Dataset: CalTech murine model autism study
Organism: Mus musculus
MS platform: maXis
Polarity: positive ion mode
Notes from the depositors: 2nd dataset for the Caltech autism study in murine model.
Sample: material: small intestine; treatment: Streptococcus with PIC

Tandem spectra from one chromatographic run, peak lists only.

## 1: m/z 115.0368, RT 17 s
MZ: 87.0538; 115.0375
Abundance: 68; 1000

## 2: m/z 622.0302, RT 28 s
MZ: 165.0244; 186.9608; 222.2430; 244.9212; 245.9377; 247.9345; 249.9084; 264.9767; 267.9419; 271.9267; 273.9056; 274.9326; 285.9568; 287.9425; 289.9410; 290.9193; 311.8454; 329.9663; 338.1172; 347.3602; 374.8358; 394.2875; 413.9770; 431.0122; 438.4956; 446.9376; 450.0652; 455.9563; 455.9986; 480.9944; 499.4404; 503.6679; 539.9551; 540.0114; 558.0305; 622.0275
Abundance: 27; 15; 15; 18; 16; 27; 19; 15; 19; 17; 21; 23; 18; 33; 19; 15; 16; 22; 15; 19; 15; 21; 21; 18; 18; 19; 18; 25; 21; 15; 19; 15; 33; 111; 22; 1000

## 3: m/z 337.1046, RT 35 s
MZ: 159.0266; 171.9827; 178.9903; 196.9193; 200.0393; 212.9499; 213.9248; 227.0665; 244.9265; 246.9652; 254.9162; 255.1088; 259.0935; 269.9453; 272.7062; 280.9716; 291.0111; 301.0596; 335.0950; 335.1273; 337.1033
Abundance: 72; 97; 79; 90; 69; 59; 62; 124; 83; 128; 117; 100; 83; 76; 86; 107; 83; 103; 141; 62; 1000

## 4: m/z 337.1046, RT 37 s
MZ: 97.0297; 112.0495; 125.0788; 137.0399; 151.0985; 174.0171; 187.0161; 187.0680; 205.9797; 223.0439; 263.0027; 263.9982; 270.9843; 281.0097; 283.1147; 289.0208; 296.9108; 308.9654; 335.1687; 335.2028; 337.1087
Abundance: 357; 141; 131; 161; 85; 95; 156; 161; 90; 80; 95; 146; 101; 80; 186; 80; 85; 106; 136; 90; 1000

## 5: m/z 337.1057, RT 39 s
MZ: 132.0280; 151.0035; 199.9908; 216.9063; 216.9910; 217.0683; 235.0538; 240.9845; 242.9991; 265.0459; 271.8993; 282.1151; 292.8913; 314.2159; 314.9485; 335.1602; 335.1894; 335.2120; 337.1030
Abundance: 72; 75; 59; 36; 52; 91; 56; 108; 111; 82; 39; 75; 111; 36; 49; 59; 62; 52; 1000

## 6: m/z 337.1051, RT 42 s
MZ: 140.0683; 173.0121; 174.9533; 191.0224; 191.0522; 203.9755; 221.1558; 237.0124; 248.0246; 260.9444; 262.9485; 263.0432; 263.9014; 313.2048; 329.1757; 330.8696; 334.2448; 335.1591; 335.2375; 335.3397; 337.1085
Abundance: 107; 145; 62; 38; 69; 62; 62; 97; 118; 93; 86; 55; 52; 76; 66; 73; 128; 73; 62; 73; 1000

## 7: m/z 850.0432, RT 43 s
MZ: 175.9898; 228.9091; 237.9688; 245.9426; 247.8360; 247.9400; 432.9447; 442.7764; 481.0074; 490.8928; 564.9449; 647.9813; 667.4730; 680.3588; 705.4303; 733.0388; 807.9221; 807.9971; 809.0088; 810.0265; 850.0464
Abundance: 41; 48; 56; 58; 64; 50; 45; 52; 60; 62; 54; 62; 66; 52; 45; 43; 87; 1000; 244; 78; 211

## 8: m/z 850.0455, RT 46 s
MZ: 175.9973; 183.9502; 202.9254; 216.9488; 238.9530; 245.9341; 246.9154; 291.0717; 308.9200; 328.9695; 329.9676; 348.9803; 359.9232; 373.0180; 386.9672; 391.9337; 430.0911; 434.9160; 442.7345; 453.9429; 460.8802; 524.7296; 530.8335; 543.9504; 563.9409; 628.8016; 634.8333; 685.8624; 715.8133; 753.3829; 766.9047; 795.8356; 808.0070; 809.0077; 809.4993; 850.0517
Abundance: 65; 78; 69; 56; 72; 72; 72; 56; 108; 78; 69; 62; 65; 91; 72; 62; 88; 85; 62; 62; 62; 59; 65; 56; 65; 69; 72; 82; 62; 62; 88; 62; 1000; 248; 62; 212

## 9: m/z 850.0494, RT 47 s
MZ: 181.0155; 245.9343; 271.9294; 287.9769; 324.9263; 337.9323; 377.2959; 411.9429; 420.9484; 431.9407; 451.9443; 452.9417; 462.9926; 471.9692; 486.9374; 541.9224; 543.9541; 544.9687; 571.7508; 583.9679; 600.8326; 605.2205; 632.3852; 643.8866; 655.9717; 676.0651; 692.3643; 693.9208; 693.9847; 702.8726; 729.0208; 738.5010; 801.8046; 807.8873; 807.9936; 809.0101
Abundance: 96; 158; 75; 55; 58; 82; 55; 55; 75; 62; 134; 127; 65; 62; 103; 75; 75; 79; 79; 103; 68; 62; 62; 99; 137; 55; 116; 55; 55; 82; 68; 72; 106; 134; 1000; 343

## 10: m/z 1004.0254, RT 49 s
MZ: 84.0845; 84.9126; 135.0031; 229.0313; 476.7946; 486.4478; 489.6934; 542.6510; 644.0003; 706.0081; 714.2695; 747.1551; 769.8362; 831.6481; 850.5964; 922.9811; 943.9909; 944.8297; 944.9303; 945.0125
Abundance: 67; 50; 46; 106; 62; 41; 50; 46; 41; 71; 60; 60; 44; 48; 78; 80; 1000; 76; 53; 213

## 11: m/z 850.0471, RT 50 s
MZ: 166.9566; 227.9301; 234.9155; 267.0172; 299.9294; 431.9421; 453.9661; 471.9716; 511.7500; 524.7092; 542.7017; 543.9033; 543.9656; 562.0428; 580.4147; 581.1398; 594.9520; 626.0365; 635.9641; 636.9481; 649.0251; 655.9747; 675.9541; 694.0027; 741.7770; 754.5439; 756.7888; 807.6467; 807.9981; 808.9989; 850.0531
Abundance: 106; 63; 119; 76; 89; 93; 83; 86; 53; 89; 56; 76; 53; 66; 86; 76; 73; 99; 50; 53; 106; 53; 86; 60; 86; 50; 76; 50; 1000; 185; 430

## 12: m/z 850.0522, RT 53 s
MZ: 159.0227; 212.9162; 317.9411; 328.9659; 386.6870; 431.9364; 471.9514; 529.2825; 533.3201; 543.9598; 544.9539; 563.9550; 579.7972; 582.4791; 591.3019; 593.8284; 626.8052; 635.8802; 657.8834; 675.9896; 704.9783; 707.8993; 710.7501; 712.5169; 726.0278; 761.0267; 788.6990; 805.9112; 807.9951; 808.5507; 808.9564; 809.0203; 823.6865; 845.9580; 850.0573
Abundance: 83; 56; 44; 71; 65; 68; 74; 65; 68; 83; 44; 77; 71; 77; 44; 41; 77; 77; 62; 219; 59; 80; 92; 47; 86; 77; 47; 68; 1000; 71; 80; 53; 56; 44; 663

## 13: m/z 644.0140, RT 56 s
MZ: 272.8587; 283.0257; 287.1623; 331.7576; 360.9344; 373.2323; 384.3121; 385.2497; 444.7708; 452.3223; 462.9264; 470.7709; 470.9382; 501.4781; 542.9549; 561.0660; 590.8640; 605.4607; 627.8953; 644.0164
Abundance: 83; 78; 103; 152; 123; 137; 88; 59; 88; 93; 137; 113; 98; 152; 98; 78; 54; 142; 78; 1000

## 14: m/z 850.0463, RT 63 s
MZ: 175.9844; 185.9485; 200.9500; 212.9101; 245.9318; 317.9362; 320.8998; 356.9343; 411.9465; 440.2682; 453.9671; 515.9175; 523.9695; 533.9621; 550.7686; 561.9845; 566.7707; 608.8409; 647.9605; 656.7830; 678.9698; 684.5741; 692.9039; 693.9353; 694.0009; 740.2886; 755.8705; 805.0749; 807.8142; 808.0011; 808.4692; 808.9030; 809.0068; 820.5117; 820.6144; 850.0490
Abundance: 71; 131; 71; 87; 79; 87; 115; 115; 79; 151; 79; 79; 99; 75; 83; 87; 91; 87; 127; 107; 107; 79; 87; 79; 83; 147; 107; 111; 95; 1000; 79; 107; 405; 87; 79; 750

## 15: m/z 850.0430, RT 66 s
MZ: 228.9085; 245.9160; 245.9309; 276.9707; 319.9326; 329.9760; 364.9703; 451.9596; 452.8350; 477.9763; 507.9350; 518.3716; 530.7440; 535.6049; 585.3981; 592.0049; 622.5693; 635.9537; 664.8157; 675.9861; 676.9642; 678.9881; 686.3693; 686.7396; 693.2308; 724.8922; 734.3240; 759.4805; 771.5299; 807.8936; 807.9932; 808.9291; 809.0072; 809.9906; 846.7260; 850.0393
Abundance: 64; 64; 60; 53; 60; 68; 94; 72; 91; 72; 57; 76; 76; 83; 87; 113; 94; 53; 79; 317; 60; 102; 53; 53; 68; 109; 136; 143; 64; 72; 1000; 83; 302; 64; 102; 468

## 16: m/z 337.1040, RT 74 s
MZ: 129.0994; 146.9891; 157.0779; 185.0258; 239.0442; 243.9963; 244.9563; 256.9767; 293.9791; 296.3120; 307.9754; 313.2080; 320.0484; 333.1459; 335.1041; 335.1649; 337.1073
Abundance: 99; 69; 40; 88; 73; 120; 47; 113; 95; 113; 113; 66; 62; 51; 95; 139; 1000

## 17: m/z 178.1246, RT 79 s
MZ: 82.0611; 114.9730; 117.9329; 119.0510; 131.0035; 141.9577; 148.9748; 149.0143; 150.0053; 158.9639; 167.0223; 171.9747; 178.1233
Abundance: 87; 74; 83; 145; 74; 54; 112; 227; 368; 66; 182; 78; 1000

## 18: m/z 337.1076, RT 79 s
MZ: 97.0273; 112.0531; 129.1033; 130.0215; 130.0692; 136.0642; 151.9776; 152.0509; 165.0045; 179.9646; 180.0166; 197.1410; 203.9404; 229.1038; 250.0845; 263.0066; 264.1479; 274.9574; 275.0712; 280.9161; 281.0258; 281.2895; 282.9484; 288.1133; 288.9246; 293.8992; 294.0978; 297.0552; 306.9433; 321.1684; 321.9578; 332.3976; 335.1380; 335.1794; 335.2193; 337.1076
Abundance: 111; 128; 278; 85; 171; 94; 98; 184; 77; 56; 132; 128; 77; 81; 85; 98; 120; 60; 111; 81; 137; 77; 90; 179; 85; 103; 81; 94; 73; 137; 90; 90; 137; 115; 68; 1000

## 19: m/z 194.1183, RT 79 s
MZ: 86.0984; 109.9576; 118.9349; 129.0982; 134.0695; 134.9729; 135.0439; 145.1062; 148.9919; 149.9550; 164.9821; 177.0527; 178.9964; 188.0882; 190.9674; 194.1205
Abundance: 64; 74; 49; 74; 58; 86; 199; 132; 37; 150; 135; 107; 77; 114; 61; 1000

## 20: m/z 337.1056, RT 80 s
MZ: 84.0740; 85.0980; 97.0250; 113.0544; 120.0808; 139.0655; 147.1134; 150.9823; 158.0909; 176.0896; 179.0253; 180.9073; 194.0321; 200.0205; 202.9308; 209.0244; 221.1109; 234.1523; 240.9889; 245.9919; 258.1387; 263.0109; 272.0804; 272.1768; 278.6929; 287.9742; 298.1656; 307.1145; 315.1465; 315.2026; 318.1058; 328.1702; 332.3339; 334.6611; 337.1064
Abundance: 54; 91; 196; 123; 83; 62; 94; 62; 116; 101; 72; 65; 130; 47; 43; 134; 141; 54; 109; 98; 76; 83; 62; 51; 72; 69; 91; 138; 80; 83; 83; 76; 72; 54; 1000

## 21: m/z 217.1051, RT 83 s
MZ: 156.9246; 158.9306; 160.0842; 162.0031; 172.1411; 173.1355; 174.0562; 174.9566; 177.0045; 183.0145; 197.0492; 217.1058
Abundance: 50; 50; 75; 60; 135; 66; 81; 41; 50; 69; 60; 1000

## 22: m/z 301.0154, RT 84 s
MZ: 84.0422; 107.0435; 138.0652; 161.0755; 172.0565; 175.0310; 185.0472; 185.0659; 185.0841; 186.0917; 201.1255; 204.0340; 205.1027; 207.0517; 217.1031; 219.0445; 220.0572; 221.0580; 222.0587; 223.0579; 225.0298; 225.1291; 225.9155; 240.2466; 244.1554; 249.0984; 277.0469; 281.2351; 296.9485; 299.0844; 299.1733; 301.0165
Abundance: 52; 70; 86; 49; 44; 67; 52; 60; 80; 301; 114; 52; 62; 54; 44; 106; 73; 1000; 127; 295; 80; 67; 41; 47; 54; 49; 67; 54; 54; 73; 78; 487

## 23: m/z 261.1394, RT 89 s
MZ: 86.0980; 102.0494; 118.0391; 120.0825; 130.0569; 132.0825; 132.1050; 142.0491; 149.0126; 166.9804; 167.0241; 168.9812; 170.1288; 186.9318; 186.9843; 189.0145; 189.1925; 190.9993; 198.1126; 213.0334; 216.9801; 225.0540; 241.7440; 244.1150; 244.1623; 254.9567; 258.9248
Abundance: 1000; 301; 288; 383; 521; 219; 822; 274; 397; 315; 383; 301; 466; 219; 342; 274; 178; 260; 548; 438; 329; 192; 479; 233; 507; 329; 219

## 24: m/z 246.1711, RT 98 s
MZ: 84.0721; 85.0136; 131.0508; 145.0148; 150.9274; 167.0182; 171.9325; 184.8393; 185.0776; 225.0744; 229.0720; 246.1730
Abundance: 94; 75; 72; 107; 69; 107; 56; 81; 75; 47; 66; 1000

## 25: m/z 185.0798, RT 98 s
MZ: 97.9667; 98.9642; 113.9626; 125.9626; 131.0048; 139.0130; 141.9317; 143.9974; 145.9731; 151.1049; 156.0174; 160.9728; 173.0523; 179.9856; 180.9952; 181.9391; 181.9810; 185.0771
Abundance: 237; 66; 96; 111; 96; 108; 81; 87; 63; 105; 78; 84; 105; 90; 102; 93; 72; 1000

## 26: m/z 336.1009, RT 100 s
MZ: 84.0444; 86.0946; 100.0260; 134.0648; 143.0287; 146.0306; 146.0640; 148.0766; 149.0796; 151.0626; 164.9543; 171.0253; 173.0315; 173.1252; 174.0798; 182.0565; 186.1499; 189.0302; 190.0332; 191.0293; 201.1234; 203.0488; 210.0361; 220.0272; 233.0850; 253.0599; 264.1723; 292.9817; 293.0523; 308.1476; 312.1724; 315.0770; 316.3825; 324.0635; 325.9649; 336.0998
Abundance: 107; 75; 100; 68; 276; 105; 64; 322; 64; 68; 64; 59; 116; 82; 107; 68; 64; 363; 379; 78; 123; 237; 91; 82; 107; 66; 84; 68; 84; 75; 84; 64; 62; 75; 62; 1000

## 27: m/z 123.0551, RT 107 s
MZ: 99.9471; 123.0560
Abundance: 33; 1000

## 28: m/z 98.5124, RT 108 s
MZ: 87.0052; 87.9897; 90.9468; 96.0110
Abundance: 1000; 436; 295; 423

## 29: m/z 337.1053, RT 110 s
MZ: 80.9504; 95.0849; 143.1160; 157.1055; 186.9836; 187.0646; 189.0738; 189.9419; 192.8833; 195.0737; 204.0031; 215.1048; 229.1173; 233.8319; 240.0225; 245.9901; 254.1202; 255.0582; 261.0072; 263.0068; 263.1656; 265.0175; 271.0076; 271.1402; 277.2128; 310.2372; 328.1591; 337.1041
Abundance: 57; 89; 57; 55; 122; 52; 52; 45; 45; 47; 40; 47; 55; 50; 47; 57; 52; 60; 62; 30; 42; 40; 65; 32; 35; 62; 99; 1000

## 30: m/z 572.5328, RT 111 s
MZ: 121.0238; 149.0099; 150.0171; 206.9478; 229.9284; 247.9266; 254.0044; 299.9200; 338.9879; 340.1271; 346.9888; 350.9755; 377.3614; 398.8489; 415.8247; 429.8974; 431.1853; 438.1122; 441.9064; 443.1538; 446.8815; 452.2281; 457.0009; 464.3633; 493.2169; 495.7759; 498.2907; 507.5007; 515.4894; 524.5599; 526.5126; 527.0131; 528.9904; 547.0282; 561.5022; 567.7221
Abundance: 78; 81; 84; 93; 133; 96; 70; 81; 72; 70; 72; 107; 90; 116; 70; 90; 93; 87; 75; 104; 81; 70; 81; 72; 75; 96; 84; 78; 70; 101; 1000; 229; 87; 142; 72; 81

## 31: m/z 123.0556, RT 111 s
MZ: 97.9949; 100.9393; 109.0412; 123.0572
Abundance: 49; 54; 63; 1000

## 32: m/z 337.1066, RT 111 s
MZ: 135.0886; 192.8862; 200.9760; 203.0922; 207.9484; 214.0389; 215.0552; 247.0548; 253.0044; 261.0129; 261.0416; 262.9979; 265.8640; 268.0760; 271.1615; 274.0017; 283.1101; 297.0764; 297.9068; 299.0701; 313.2038; 314.1270; 320.2769; 329.9688; 335.0265; 337.1047
Abundance: 52; 57; 82; 95; 76; 63; 65; 60; 49; 84; 60; 84; 60; 49; 82; 98; 49; 55; 76; 46; 52; 101; 52; 35; 68; 1000

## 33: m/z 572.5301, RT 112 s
MZ: 130.9992; 149.0101; 153.9875; 187.9957; 220.1089; 228.8998; 318.9812; 362.8432; 367.0284; 395.4838; 395.9873; 406.8220; 431.9573; 434.7590; 442.4876; 462.6711; 464.4704; 476.8488; 502.9768; 512.7311; 513.1239; 526.4464; 526.5134; 527.0171; 529.0042; 529.1464; 530.0605; 535.5112; 535.9551; 537.0710; 538.2850; 545.9374; 547.0206; 560.0243; 563.9135; 571.0211
Abundance: 83; 202; 75; 79; 119; 79; 166; 87; 123; 194; 79; 79; 194; 126; 79; 79; 107; 87; 87; 123; 115; 265; 1000; 150; 95; 79; 83; 107; 95; 95; 130; 130; 198; 91; 103; 95

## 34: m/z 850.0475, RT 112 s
MZ: 164.9540; 202.0253; 235.0457; 286.0073; 293.1946; 308.6887; 342.4255; 366.9772; 389.0329; 389.1324; 390.9997; 402.4069; 405.8000; 443.1056; 452.9102; 523.9564; 532.7382; 544.9029; 564.8550; 577.7693; 583.0831; 583.9716; 588.0524; 588.8181; 655.9605; 675.9844; 681.8777; 693.9931; 707.5015; 807.7606; 807.8854; 808.0011; 808.8430; 808.9982; 848.4765; 850.0452
Abundance: 49; 52; 47; 49; 52; 54; 55; 50; 55; 46; 42; 42; 46; 44; 65; 55; 47; 42; 46; 44; 47; 44; 42; 54; 60; 81; 80; 55; 54; 52; 64; 1000; 46; 129; 60; 337

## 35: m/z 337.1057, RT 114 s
MZ: 134.1057; 151.9891; 155.0578; 160.0019; 180.9034; 187.1453; 203.0834; 207.0445; 238.8414; 239.0498; 249.0423; 259.0076; 263.0073; 265.0306; 293.1331; 306.1367; 307.1080; 313.2076; 330.8667; 331.1486; 335.1353; 337.1057
Abundance: 54; 71; 94; 54; 105; 99; 65; 80; 60; 68; 57; 62; 34; 65; 40; 51; 60; 54; 51; 60; 102; 1000

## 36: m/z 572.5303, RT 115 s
MZ: 130.0674; 131.0021; 149.0097; 185.9489; 213.0776; 216.0016; 245.9376; 264.9604; 309.8671; 323.9568; 341.9609; 349.1359; 362.6590; 373.4590; 389.9777; 396.2258; 396.9814; 399.0460; 400.3725; 404.9935; 434.9637; 440.2492; 446.2061; 459.1192; 473.9163; 488.9358; 511.0133; 515.2777; 526.3165; 526.5115; 527.0106; 535.4917; 541.0159; 547.5130; 565.9611; 570.8966
Abundance: 84; 121; 140; 90; 69; 79; 71; 71; 82; 100; 82; 74; 66; 92; 90; 69; 177; 69; 71; 69; 77; 100; 82; 84; 79; 106; 82; 95; 71; 1000; 237; 69; 71; 87; 206; 111

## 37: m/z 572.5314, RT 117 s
MZ: 130.9995; 149.0129; 167.0252; 206.1315; 237.1350; 247.9357; 256.9814; 273.0128; 300.7428; 309.1804; 320.9718; 321.7202; 321.9292; 342.6882; 348.4025; 350.9092; 375.4622; 409.7554; 436.0771; 463.3166; 465.2924; 469.5747; 472.5304; 495.5371; 503.1862; 526.4372; 526.5061; 527.0198; 528.0027; 528.7418; 535.4963; 536.0188; 544.0080; 565.9673; 569.3387; 570.3206
Abundance: 89; 156; 61; 67; 61; 161; 61; 81; 84; 72; 75; 89; 109; 106; 81; 70; 72; 92; 67; 75; 86; 89; 125; 64; 114; 84; 1000; 150; 89; 92; 72; 70; 97; 109; 64; 84

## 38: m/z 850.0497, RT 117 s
MZ: 129.1027; 130.0483; 145.0455; 185.9459; 210.9186; 215.1427; 227.9260; 276.1273; 298.9096; 348.9884; 486.8187; 511.5252; 543.9581; 557.5143; 563.9770; 565.9170; 571.1506; 573.4679; 599.9056; 603.8755; 641.0782; 647.6563; 663.3951; 675.9733; 695.7516; 720.2604; 746.5999; 761.2583; 807.9161; 807.9971; 808.9421; 809.0477; 810.7844; 812.8114; 831.3929; 850.0410
Abundance: 80; 75; 55; 75; 64; 61; 88; 86; 61; 55; 97; 61; 149; 108; 97; 64; 77; 58; 58; 58; 61; 80; 86; 177; 69; 64; 72; 69; 227; 1000; 94; 122; 61; 80; 58; 409

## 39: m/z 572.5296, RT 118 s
MZ: 131.0058; 138.1233; 187.1412; 201.1066; 232.0194; 265.9492; 275.9625; 304.6813; 317.0054; 341.9306; 347.0708; 347.1125; 352.8785; 368.1745; 381.9674; 391.1997; 391.4734; 410.2076; 416.9198; 430.8811; 435.2083; 453.9479; 457.1754; 485.4748; 493.7173; 505.9997; 522.6914; 526.5058; 527.0037; 537.4867; 543.5073; 547.0273; 547.4548; 553.4877; 562.2842; 570.6738
Abundance: 77; 93; 84; 100; 100; 96; 135; 100; 80; 77; 80; 129; 125; 77; 109; 80; 77; 77; 77; 96; 109; 103; 90; 125; 106; 109; 77; 1000; 116; 90; 80; 164; 80; 103; 80; 103

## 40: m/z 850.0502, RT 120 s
MZ: 129.1053; 167.9408; 199.1319; 207.0240; 211.1474; 245.9310; 268.1057; 271.9370; 321.9354; 336.0054; 337.1123; 340.8453; 346.9875; 355.0706; 372.3783; 420.0833; 462.7684; 480.9649; 490.9455; 530.7654; 574.6977; 589.3248; 618.3481; 675.7886; 675.9656; 690.0510; 693.4484; 694.0004; 718.9202; 721.1866; 808.0013; 808.9396; 808.9890; 814.4367; 841.8375; 850.0499
Abundance: 82; 73; 70; 82; 73; 76; 66; 108; 66; 89; 101; 101; 73; 92; 76; 76; 111; 66; 70; 85; 82; 127; 73; 70; 114; 76; 114; 85; 73; 70; 1000; 136; 161; 108; 73; 563
